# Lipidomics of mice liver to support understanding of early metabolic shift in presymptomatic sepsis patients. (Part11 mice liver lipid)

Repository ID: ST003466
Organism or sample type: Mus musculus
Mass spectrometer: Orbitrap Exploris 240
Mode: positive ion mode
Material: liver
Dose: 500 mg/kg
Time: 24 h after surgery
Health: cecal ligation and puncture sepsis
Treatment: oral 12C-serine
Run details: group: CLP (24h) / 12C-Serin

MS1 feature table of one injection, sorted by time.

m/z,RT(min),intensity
682.598,14.57,8.9e5
201.164,14.57,7.2e5
687.554,14.57,4.5e5
738.660,14.57,4.3e5
1322.322,14.57,2.4e5
890.318,14.57,1.9e5
661.538,14.57,1.7e5
703.528,14.57,1.5e5
856.636,14.57,1.4e5
1244.436,14.58,1.1e6
708.614,14.58,6.6e5
697.718,14.58,3.8e5
1230.404,14.58,3.6e5
764.676,14.58,3.3e5
713.569,14.58,3.2e5
1229.400,14.58,2.7e5
1216.399,14.58,2.6e5
750.660,14.58,1.7e5
734.630,14.59,1.7e5
729.542,14.59,1.7e5
736.640,14.59,1.5e5
1262.366,14.61,1.8e5
1206.302,14.62,3.6e5
684.627,14.62,2.9e5
662.645,14.62,2.6e5
1204.313,14.62,2.1e5
550.475,14.62,1.7e5
709.718,14.65,1.2e6
618.618,14.65,9.3e5
674.585,14.65,4.9e5
695.703,14.65,2.3e5
288.922,14.66,7.4e5
278.893,14.66,2.4e5
883.700,14.66,1.6e5
1498.464,14.67,7.8e5
1484.433,14.67,5.0e5
1470.426,14.67,4.9e5
1483.429,14.67,2.5e5
1463.328,14.67,1.9e5
1144.347,14.73,5.4e5
909.716,14.74,3.5e5
904.760,14.74,3.4e5
925.690,14.74,1.8e5
930.775,14.75,2.5e5
1008.363,14.75,2.5e5
960.823,14.75,1.8e5
932.788,14.75,1.7e5
1272.128,14.76,1.4e6
607.566,14.76,1.1e6
684.651,14.76,8.9e5
670.635,14.76,6.1e5
715.545,14.76,3.9e5
341.305,14.76,3.7e5
698.665,14.76,3.3e5
935.731,14.76,2.5e5
705.518,14.76,2.0e5
846.292,14.76,1.7e5
847.293,14.76,1.6e5
625.577,14.76,1.6e5
951.704,14.76,1.5e5
777.516,14.76,1.5e5
694.635,14.77,1.5e5
913.747,14.82,1.4e5
1304.420,14.83,2.4e5
638.647,14.83,2.1e5
908.791,14.83,1.8e5
1318.455,14.84,4.4e5
802.389,14.84,3.9e5
1458.232,14.84,1.5e5
1303.418,14.84,1.4e5
1459.232,14.85,2.3e5
980.278,14.88,5.3e5
684.614,14.88,2.8e5
695.704,14.88,2.1e5
689.569,14.88,1.5e5
688.601,14.89,1.2e6
709.719,14.89,6.7e5
1322.258,14.89,1.7e5
1371.214,14.90,2.3e5
740.614,14.90,1.4e5
732.617,14.93,1.0e6
800.716,14.93,4.8e5
786.701,14.93,4.4e5
1308.215,14.93,3.7e5
1420.167,14.93,1.7e5
757.648,14.94,4.1e5
753.546,14.94,3.6e5
760.644,14.94,1.8e5
1364.280,14.94,1.6e5
761.649,14.94,1.5e5
833.583,14.96,4.5e5
812.654,14.97,8.2e5
710.629,14.97,1.5e5
1218.365,14.98,3.4e5
838.691,14.98,1.5e5
736.644,15.00,2.9e5
741.600,15.00,1.7e5
792.708,15.00,1.5e5
907.778,15.02,1.7e5
911.730,15.03,2.3e5
762.660,15.04,2.7e5
664.661,15.04,2.2e5
1083.383,15.04,2.1e5
1082.382,15.04,1.8e5
674.642,15.05,2.9e5
906.776,15.05,2.5e5
686.643,15.05,2.4e5
927.702,15.05,1.6e5
1400.266,15.05,1.5e5
424.897,15.05,1.5e5
652.661,15.06,5.0e5
1392.474,15.06,3.7e5
665.499,15.06,1.5e5
795.629,15.07,1.1e6
839.669,15.07,3.3e5
675.646,15.07,2.1e5
853.681,15.09,2.6e5
920.313,15.09,1.8e5
793.631,15.10,2.5e5
1414.975,15.11,2.2e5
269.226,15.13,1.1e6
789.681,15.13,3.7e5
552.490,15.13,3.3e5
1445.945,15.16,5.0e5
1467.921,15.16,2.0e5
1423.963,15.16,2.0e5
809.605,15.16,1.8e5
1440.990,15.17,1.4e6
1054.298,15.17,3.3e5
788.677,15.18,6.3e5
818.722,15.18,1.8e5
790.685,15.18,1.6e5
870.754,15.19,3.9e5
844.739,15.19,2.3e5
869.663,15.19,1.9e5
885.638,15.19,1.5e5
1471.959,15.20,1.4e6
814.692,15.20,9.0e5
757.648,15.20,6.3e5
819.647,15.20,5.1e5
864.708,15.20,4.1e5
1493.939,15.20,4.1e5
835.621,15.20,4.1e5
856.738,15.20,3.1e5
1293.384,15.20,2.8e5
936.822,15.20,2.5e5
891.727,15.20,2.4e5
1292.382,15.20,2.0e5
992.884,15.20,1.8e5
941.785,15.20,1.5e5
964.853,15.20,1.5e5
740.676,15.20,1.5e5
1449.979,15.21,7.9e5
675.590,15.21,2.6e5
1487.933,15.21,1.5e5
670.634,15.21,1.5e5
599.503,15.21,1.5e5
840.707,15.23,9.2e5
845.663,15.23,5.1e5
882.754,15.23,2.6e5
959.790,15.24,1.5e5
838.693,15.24,1.5e5
842.245,15.25,3.3e5
841.247,15.25,1.7e5
906.849,15.25,1.7e5
861.636,15.26,4.8e5
846.667,15.26,3.1e5
895.680,15.26,2.2e5
1410.430,15.27,1.3e6
966.756,15.27,3.2e5
911.655,15.27,2.5e5
987.683,15.27,2.2e5
971.710,15.27,1.9e5
890.723,15.28,3.9e5
1493.022,15.28,3.6e5
1466.492,15.28,2.2e5
1452.459,15.28,1.5e5
866.723,15.29,1.4e6
871.679,15.29,9.3e5
887.653,15.29,7.5e5
923.789,15.29,4.5e5
908.770,15.29,3.4e5
1156.401,15.29,1.5e5
717.600,15.30,2.0e5
712.645,15.31,2.9e5
916.739,15.33,9.4e5
937.668,15.33,6.4e5
921.695,15.33,5.7e5
768.708,15.33,1.8e5
972.801,15.34,3.7e5
738.661,15.35,1.9e5
942.755,15.37,1.6e6
963.684,15.37,1.1e6
947.710,15.37,1.0e6
998.817,15.37,6.8e5
984.801,15.37,3.3e5
970.787,15.37,3.0e5
996.328,15.37,1.5e5
769.632,15.38,4.4e5
764.676,15.39,7.6e5
